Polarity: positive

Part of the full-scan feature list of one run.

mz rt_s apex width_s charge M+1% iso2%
543.342 246 2.1e4 2 - - -
806.738 246 1.9e4 3 2 58 -
795.726 246 1.8e4 2 - - -
806.979 246 1.4e4 1 - - -
539.174 246 1.4e4 2 3 137 -
809.472 246 1.3e4 2 - - -
800.247 246 1.0e4 2 - - -
633.589 246 1.0e4 2 - - -
799.992 246 9.7e3 2 - - -
635.398 246 9.5e3 2 - - -
535.334 246 8.6e3 2 - - -
633.384 246 8.0e3 1 - - -
648.796 246 3.2e4 3 - - -
647.608 246 3.1e4 2 - - -
643.806 246 2.9e4 2 - - -
546.680 246 2.8e4 3 - - -
549.352 246 2.7e4 3 2 102 -
543.668 246 2.6e4 3 3 85 -
551.007 246 2.5e4 3 3 106 -
543.838 246 2.4e4 2 3 67 -
547.506 246 2.3e4 3 - - -
540.164 246 2.3e4 2 1 38 -
550.020 246 2.2e4 3 - - -
652.207 246 2.2e4 2 - - -
657.407 246 2.0e4 3 - - -
643.401 246 2.0e4 3 - - -
817.741 246 2.0e4 3 - - -
539.345 246 1.7e4 2 3 76 -
546.516 246 1.7e4 2 3 114 -
539.999 246 1.6e4 1 3 97 -
653.400 246 1.6e4 2 - - -
652.811 246 1.5e4 2 - - -
542.677 246 1.5e4 2 - - -
644.594 246 1.5e4 2 - - -
544.662 246 1.4e4 2 - - -
644.003 246 1.3e4 3 - - -
651.394 246 1.3e4 2 - - -
640.592 246 1.3e4 3 - - -
653.598 246 1.2e4 2 - - -
541.000 246 1.1e4 2 - - -
627.987 246 1.0e4 2 - - -
642.392 246 9.9e3 1 - - -
636.991 246 9.6e3 1 - - -
556.689 246 3.4e4 3 3 163 -
665.222 246 3.3e4 3 - - -
661.216 246 3.3e4 3 - - -
656.415 246 3.3e4 3 - - -
652.610 246 3.0e4 3 - - -
666.213 246 1.9e4 2 - - -
662.206 246 1.9e4 2 - - -
820.480 246 1.8e4 2 - - -
558.844 246 1.6e4 2 - - -
547.021 246 1.5e4 2 - - -
555.673 246 1.5e4 3 - - -
553.846 246 1.4e4 2 2 94 -
552.166 246 1.2e4 2 - - -
653.202 246 1.1e4 1 - - -
553.171 246 1.1e4 2 - - -
645.598 246 1.1e4 1 - - -
810.999 246 1.0e4 2 2 102 -
669.588 246 1.0e4 2 - - -
567.846 246 1.0e4 2 3 124 -
660.198 246 9.6e3 2 - - -
660.585 246 8.8e3 1 - - -
553.665 246 8.7e3 2 - - -
818.242 246 8.4e3 2 - - -
827.257 247 3.4e4 3 2 131 -
661.414 247 3.0e4 2 - - -
554.019 247 2.9e4 3 2 39 -
666.406 247 2.9e4 2 - - -
561.355 247 2.9e4 2 3 68 -
670.221 247 2.5e4 2 - - -
558.343 247 2.5e4 3 3 142 -
554.183 247 2.4e4 3 - - -
554.844 247 2.3e4 3 3 67 -
554.675 247 2.2e4 3 3 103 -
547.338 247 2.0e4 3 3 102 -
661.616 247 1.9e4 2 - - -
828.745 247 1.9e4 3 2 53 -
559.171 247 1.7e4 2 3 58 -
658.202 247 1.6e4 2 - - -
560.675 247 1.5e4 2 - - -
675.020 247 1.5e4 2 - - -
551.506 247 1.5e4 2 2 68 -
667.008 247 1.5e4 3 - - -
839.503 247 1.3e4 2 2 106 -
831.222 247 1.2e4 2 - - -
660.004 247 1.2e4 1 - - -
563.176 247 1.2e4 2 - - -
654.603 247 1.1e4 1 - - -
831.738 247 1.1e4 2 - - -
660.787 247 1.1e4 2 - - -
651.199 247 1.1e4 1 - - -
667.588 247 9.7e3 2 - - -
547.842 247 8.4e3 1 - - -
838.264 247 3.3e4 3 2 140 -
670.021 247 2.7e4 2 - - -
674.026 247 2.6e4 3 - - -
566.676 247 2.1e4 2 - - -
561.189 247 1.9e4 3 3 162 -
562.013 247 1.9e4 3 3 102 -
670.418 247 1.8e4 3 - - -
839.751 247 1.7e4 2 2 51 -
569.187 247 1.5e4 1 3 161 -
575.184 247 1.5e4 2 - - -
669.816 247 1.4e4 2 - - -
831.487 247 1.3e4 2 - - -
671.009 247 1.2e4 2 - - -
679.815 247 1.0e4 2 - - -
671.211 247 9.5e3 1 - - -
668.810 247 8.8e3 1 - - -
678.390 247 8.7e3 2 - - -
676.393 247 8.3e3 1 - - -
682.832 247 2.9e4 2 - - -
572.036 247 2.8e4 3 - - -
562.183 247 2.6e4 3 - - -
678.823 247 2.5e4 3 - - -
679.026 247 2.3e4 3 - - -
684.018 247 2.2e4 2 - - -
568.532 247 2.2e4 3 3 134 -
569.350 247 2.1e4 3 3 126 -
850.756 247 1.8e4 2 2 57 -
683.823 247 1.7e4 2 - - -
679.227 247 1.4e4 2 - - -
850.508 247 1.4e4 2 2 97 -
853.499 247 1.4e4 2 - - -
842.492 247 1.4e4 2 - - -
842.240 247 1.4e4 2 - - -
563.011 247 1.3e4 1 - - -
853.246 247 1.3e4 2 2 81 -
567.681 247 1.3e4 2 3 89 -
570.179 247 1.2e4 2 2 106 -
679.421 247 1.2e4 3 - - -
575.352 247 1.1e4 2 - - -
576.198 248 3.2e4 2 - - -
860.278 248 3.2e4 2 2 129 -
576.034 248 3.1e4 3 2 38 -
849.272 248 3.0e4 3 2 144 -
691.638 248 2.4e4 3 - - -
579.366 248 2.3e4 2 - - -
693.221 248 2.3e4 3 - - -
573.519 248 2.2e4 2 - - -
580.856 248 2.1e4 2 3 78 -
687.630 248 2.1e4 2 - - -
687.831 248 2.0e4 2 - - -
582.688 248 1.8e4 2 2 113 -
577.683 248 1.7e4 2 - - -
692.629 248 1.6e4 2 - - -
574.180 248 1.5e4 2 - - -
574.010 248 1.5e4 1 - - -
575.863 248 1.4e4 2 2 91 -
864.754 248 1.1e4 1 - - -
680.016 248 1.0e4 1 - - -
855.525 248 9.4e3 1 - - -
701.235 248 3.3e4 3 - - -
870.040 248 3.2e4 3 1 62 73
576.689 248 2.8e4 3 3 69 -
576.856 248 2.7e4 2 3 67 -
871.282 248 2.7e4 3 2 139 -
700.441 248 2.4e4 2 - - -
696.637 248 2.2e4 2 - - -
696.431 248 1.9e4 2 1 49 -
872.771 248 1.8e4 2 - - -
861.763 248 1.7e4 2 2 55 -
701.431 248 1.5e4 2 - - -
590.191 248 1.4e4 3 - - -
864.505 248 1.4e4 2 - - -
696.836 248 1.3e4 2 - - -
875.510 248 1.2e4 2 - - -
585.027 248 1.2e4 2 - - -
875.766 248 1.0e4 1 - - -
570.349 248 9.4e3 1 3 136 -
582.186 248 8.9e3 2 3 137 -
592.190 248 8.6e3 1 2 117 -
590.706 248 3.3e4 2 3 61 -
594.047 248 3.2e4 3 - - -
710.036 248 3.0e4 3 1 33 -
881.047 248 3.0e4 2 2 171 -
583.540 248 2.9e4 2 - - -
584.192 248 2.9e4 2 1 43 -
882.289 248 2.5e4 3 2 145 -
583.369 248 2.5e4 3 3 83 -
709.247 248 2.1e4 3 - - -
584.025 248 1.9e4 2 3 96 -
705.238 248 1.9e4 2 - - -
705.440 248 1.8e4 2 - - -
604.701 248 1.8e4 2 2 95 -
710.434 248 1.7e4 2 - - -
588.687 248 1.6e4 3 - - -
710.240 248 1.4e4 2 - - -
702.228 248 1.2e4 2 - - -
705.646 248 1.1e4 2 - - -
714.441 248 1.1e4 2 - - -
597.364 248 1.0e4 2 3 113 -
886.261 248 9.5e3 1 - - -
598.209 248 2.7e4 3 - - -
892.052 248 2.6e4 2 1 66 87
598.046 248 2.6e4 3 3 54 -
710.635 248 2.5e4 3 - - -
590.873 248 2.5e4 2 - - -
718.842 248 2.3e4 3 1 46 -
601.382 248 2.3e4 2 - - -
710.832 248 2.1e4 3 - - -
595.533 248 2.0e4 2 2 58 -
719.435 248 1.9e4 2 - - -
718.055 248 1.9e4 3 - - -
605.374 248 1.8e4 2 - - -
598.698 248 1.8e4 3 3 108 -
598.870 248 1.7e4 2 3 87 -
714.244 248 1.6e4 2 - - -
597.196 248 1.5e4 2 3 58 -
714.041 248 1.5e4 2 - - -
599.699 248 1.4e4 2 - - -
596.192 248 1.4e4 2 - - -
591.203 248 1.3e4 2 3 166 -
589.694 248 1.2e4 2 3 103 -
883.530 248 1.2e4 2 2 112 -
612.039 248 1.1e4 2 - - -
723.451 248 9.5e3 2 - - -
726.658 249 3.4e4 3 - - -
718.244 249 3.1e4 3 1 45 -
727.050 249 2.7e4 3 1 47 -
726.057 249 2.7e4 3 - - -
903.059 249 2.5e4 3 1 63 76
606.203 249 2.4e4 2 1 38 -
904.302 249 2.2e4 3 2 134 -
591.365 249 2.1e4 3 3 109 -
612.879 249 1.9e4 3 2 63 -
610.704 249 1.6e4 2 - - -
606.043 249 1.5e4 2 3 102 -
612.203 249 1.3e4 2 - - -
894.776 249 1.2e4 2 - - -
894.535 249 1.2e4 2 2 102 -
603.193 249 1.2e4 2 3 68 -
723.048 249 1.1e4 2 - - -
619.215 249 1.1e4 2 - - -
722.851 249 1.1e4 2 - - -
906.036 249 1.0e4 1 - - -
598.551 249 1.0e4 1 - - -
897.532 249 1.0e4 2 - - -
603.052 249 9.9e3 1 - - -
897.261 249 9.6e3 1 - - -
610.855 249 7.5e3 1 - - -
736.255 249 3.1e4 3 1 47 -
735.464 249 2.7e4 3 - - -
605.557 249 2.5e4 3 - - -
727.647 249 2.3e4 3 1 41 -
735.855 249 2.2e4 3 - - -
914.065 249 2.1e4 2 1 70 91
726.857 249 1.9e4 3 - - -
915.309 249 1.9e4 2 2 163 -
613.711 249 1.8e4 3 - - -
905.790 249 1.3e4 2 - - -
619.708 249 1.2e4 2 - - -
916.795 249 1.1e4 2 - - -
727.849 249 9.7e3 2 - - -
614.705 249 9.3e3 2 - - -
731.856 249 8.4e3 2 - - -
604.197 249 8.2e3 1 3 114 -
925.324 249 3.4e4 3 2 76 -
615.390 249 3.1e4 2 - - -
915.559 249 2.9e4 3 2 66 -
616.062 249 2.8e4 3 - - -
744.268 249 2.8e4 3 - - -
926.563 249 2.6e4 2 2 66 -
612.717 249 2.4e4 2 3 73 -
736.453 249 2.4e4 3 - - -
623.392 249 2.0e4 3 - - -
620.063 249 1.9e4 2 - - -
743.666 249 1.9e4 2 - - -
734.859 249 1.9e4 3 - - -
925.071 249 1.6e4 3 1 87 108
735.663 249 1.5e4 2 - - -
620.880 249 1.5e4 2 3 80 -
620.389 249 1.3e4 2 - - -
626.714 249 1.3e4 2 2 78 -
744.469 249 1.2e4 2 - - -
530.902 249 1.2e4 2 - - -
736.848 249 1.1e4 1 - - -
537.336 249 9.7e3 2 - - -
731.653 249 9.5e3 2 - - -
917.049 249 8.8e3 2 - - -
737.447 249 7.7e3 2 - - -
752.672 250 3.3e4 3 - - -
744.859 250 3.2e4 2 - - -
745.059 250 3.2e4 2 1 38 -
936.581 250 3.2e4 2 - - -
622.727 250 3.1e4 2 - - -
936.332 250 2.9e4 2 2 75 -
753.665 250 2.9e4 2 - - -
630.069 250 2.5e4 3 - - -
937.570 250 2.3e4 2 2 67 -
753.465 250 1.9e4 3 1 44 -
752.474 250 1.9e4 2 - - -
744.661 250 1.9e4 3 - - -
745.259 250 1.8e4 2 - - -
627.566 250 1.8e4 3 - - -
754.062 250 1.6e4 2 - - -
627.391 250 1.5e4 2 3 92 -
745.853 250 1.3e4 3 - - -
543.626 250 1.3e4 2 - - -
620.706 250 1.3e4 3 1 63 -
753.277 250 1.3e4 2 - - -
745.655 250 1.1e4 2 - - -
745.459 250 1.1e4 2 - - -
537.191 250 1.1e4 2 - - -
543.481 250 1.1e4 3 - - -
543.770 250 1.0e4 2 - - -
740.459 250 9.7e3 3 - - -
549.072 250 8.5e3 2 - - -
634.217 250 8.3e3 2 - - -
633.718 250 6.5e3 2 - - -
630.893 250 3.0e4 3 3 161 -
761.477 250 2.7e4 3 - - -
947.590 250 2.6e4 3 - - -
753.861 250 2.4e4 2 1 48 -
753.073 250 2.3e4 3 - - -
762.468 250 2.2e4 2 - - -
630.731 250 2.2e4 2 - - -
638.074 250 2.1e4 2 - - -
948.578 250 2.0e4 2 2 61 -
761.878 250 2.0e4 2 - - -
762.670 250 1.9e4 3 1 39 -
637.404 250 1.8e4 2 - - -
549.918 250 1.6e4 2 - - -
936.075 250 1.6e4 3 1 81 99
762.872 250 1.5e4 2 - - -
628.221 250 1.5e4 3 - - -
762.269 250 1.5e4 2 - - -
645.410 250 1.4e4 2 - - -
947.084 250 1.3e4 2 1 77 91
761.276 250 1.3e4 2 - - -
754.655 250 1.3e4 2 - - -
618.210 250 1.1e4 2 - - -
628.386 250 1.1e4 2 - - -
550.485 250 1.1e4 2 - - -
542.922 250 9.5e3 1 - - -
632.713 250 9.2e3 3 - - -
635.558 250 8.9e3 2 - - -
549.632 250 8.6e3 3 - - -
556.347 250 8.5e3 2 - - -
549.207 250 8.4e3 2 - - -
553.775 250 8.4e3 2 - - -
763.460 250 8.3e3 2 - - -
938.809 250 8.2e3 2 - - -
544.336 250 8.0e3 2 - - -
544.191 250 8.0e3 2 - - -
754.266 250 7.6e3 2 - - -
939.060 250 7.5e3 1 - - -
542.779 250 7.4e3 2 - - -
763.071 250 7.4e3 3 - - -
645.734 250 3.4e4 3 3 64 -
645.900 250 2.9e4 2 - - -
638.231 250 2.9e4 3 3 125 -
652.415 250 2.8e4 3 - - -
947.337 250 2.7e4 2 2 65 -
958.594 250 2.4e4 2 - - -
770.484 250 2.1e4 2 - - -
958.341 250 2.1e4 2 2 75 -
770.283 250 2.1e4 2 - - -
644.742 250 1.8e4 2 - - -
771.473 250 1.7e4 2 - - -
771.274 250 1.7e4 2 - - -
549.774 250 1.6e4 2 - - -
959.584 250 1.6e4 2 2 64 -
770.684 250 1.6e4 2 - - -
556.063 250 1.5e4 3 - - -
634.895 250 1.4e4 3 - - -
646.234 250 1.4e4 2 3 119 -
561.789 250 1.4e4 2 - - -
556.206 250 1.3e4 2 - - -
642.236 250 1.3e4 2 - - -
652.742 250 1.3e4 2 3 187 -
970.590 250 1.2e4 2 2 68 -
771.078 250 1.2e4 2 - - -
555.924 250 1.1e4 2 - - -
771.676 250 1.0e4 2 - - -
958.089 250 1.0e4 2 1 91 105
555.354 250 9.7e3 2 - - -
762.080 250 8.9e3 2 - - -
649.405 250 8.8e3 2 3 85 -
635.388 250 8.3e3 2 3 148 -
642.723 250 7.9e3 2 3 90 -
648.724 250 7.2e3 2 - - -
547.483 250 6.6e3 1 - - -
231.907 250 6.6e3 32 - - -
644.908 251 3.1e4 2 3 87 -
652.247 251 2.6e4 3 3 85 -
652.909 251 1.9e4 2 3 142 -
969.600 251 1.9e4 2 - - -
788.091 251 1.7e4 2 - - -
779.088 251 1.7e4 2 - - -
969.348 251 1.6e4 2 2 87 -
779.288 251 1.6e4 2 - - -
959.831 251 1.6e4 2 - - -
562.352 251 1.6e4 2 - - -
780.081 251 1.4e4 2 - - -
562.496 251 1.4e4 2 - - -
780.279 251 1.4e4 2 - - -
652.083 251 1.3e4 2 - - -
